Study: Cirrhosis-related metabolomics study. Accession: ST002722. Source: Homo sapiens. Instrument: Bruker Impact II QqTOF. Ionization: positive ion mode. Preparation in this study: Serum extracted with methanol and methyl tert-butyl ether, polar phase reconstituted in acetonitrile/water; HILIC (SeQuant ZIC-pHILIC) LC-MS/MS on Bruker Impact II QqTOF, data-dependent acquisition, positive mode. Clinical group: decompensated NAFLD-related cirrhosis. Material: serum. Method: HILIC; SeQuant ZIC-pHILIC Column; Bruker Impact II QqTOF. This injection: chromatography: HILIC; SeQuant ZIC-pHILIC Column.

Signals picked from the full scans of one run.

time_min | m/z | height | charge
10.64 | 170.097 | 2.1e4 | 1
10.64 | 212.100 | 8.5e3 | -
10.64 | 223.098 | 4.8e3 | -
10.69 | 276.124 | 1.2e5 | 1
10.69 | 305.151 | 4.2e3 | -
10.69 | 280.144 | 4.1e3 | -
10.69 | 145.054 | 3.5e3 | -
10.69 | 288.080 | 3.0e3 | -
10.74 | 205.087 | 8.9e3 | -
10.74 | 117.117 | 3.1e3 | -
10.79 | 134.048 | 9.5e3 | 1
10.92 | 309.135 | 6.5e3 | -
10.95 | 203.058 | 1.0e4 | 1
10.95 | 198.102 | 4.8e3 | -
10.96 | 383.123 | 5.7e3 | 1
11.11 | 98.979 | 2.9e3 | -
11.15 | 133.065 | 3.4e3 | -
11.65 | 304.167 | 2.6e3 | -
12.06 | 241.036 | 1.4e4 | 1
12.07 | 157.084 | 2.8e3 | -
12.13 | 110.075 | 5.0e3 | -
12.22 | 156.081 | 2.9e4 | -
12.49 | 178.063 | 2.6e3 | -
12.75 | 133.032 | 3.7e4 | -
12.75 | 315.238 | 4.2e3 | 1
12.75 | 593.010 | 3.6e3 | -
12.75 | 248.027 | 3.4e3 | -
12.80 | 310.199 | 3.1e3 | -
12.92 | 111.059 | 2.7e3 | -
13.01 | 170.097 | 1.2e4 | -
13.02 | 156.081 | 2.7e4 | -
13.27 | 178.064 | 2.7e3 | -
14.09 | 83.025 | 3.1e3 | -
14.46 | 203.156 | 1.4e4 | -
14.58 | 189.165 | 7.8e3 | -
14.77 | 175.149 | 4.8e3 | 1
15.32 | 161.133 | 8.0e3 | -
15.76 | 309.172 | 2.8e3 | -
16.12 | 129.106 | 3.7e3 | -
16.15 | 147.117 | 2.0e5 | 1
